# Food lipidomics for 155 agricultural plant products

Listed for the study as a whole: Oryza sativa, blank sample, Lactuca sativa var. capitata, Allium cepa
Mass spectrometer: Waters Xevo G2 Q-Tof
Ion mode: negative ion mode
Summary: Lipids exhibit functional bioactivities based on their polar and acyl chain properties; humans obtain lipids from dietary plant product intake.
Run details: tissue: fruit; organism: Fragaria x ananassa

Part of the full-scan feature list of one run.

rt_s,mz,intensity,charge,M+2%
286,197.806,3.0e2,-,-
286,142.882,2.7e2,-,-
286,187.943,2.3e2,-,-
286,144.059,9.9e1,-,-
286,848.580,3.9e2,1,-
286,517.424,2.3e2,-,-
286,299.208,4.7e2,-,-
286,829.575,4.6e2,-,-
286,672.469,2.5e2,-,-
286,877.570,2.0e2,-,-
287,825.542,3.9e2,-,-
287,801.542,1.7e2,-,-
287,123.056,1.2e2,-,-
287,915.552,1.1e2,-,-
287,832.606,4.0e2,-,-
287,812.549,2.0e2,-,-
287,101.933,3.7e2,-,-
287,322.727,2.3e2,-,-
287,918.628,2.3e2,-,-
287,883.549,1.4e2,-,-
287,1261.729,3.3e2,-,-
287,670.446,2.5e2,-,-
287,819.545,2.5e2,-,-
287,890.579,2.0e2,-,-
288,803.555,4.0e2,-,-
288,320.705,3.4e2,-,-
288,700.496,1.3e2,-,-
288,696.470,4.7e2,-,-
288,827.558,3.7e2,-,-
288,144.881,2.5e2,-,-
288,817.574,1.6e2,-,-
288,1288.760,2.4e2,1,45
288,543.447,1.8e2,-,-
288,868.489,1.7e2,-,-
288,134.038,1.5e2,-,-
288,191.026,4.1e2,-,-
288,882.550,4.0e2,-,-
289,501.401,3.2e2,-,-
289,816.583,3.0e2,-,-
289,915.593,2.1e2,-,-
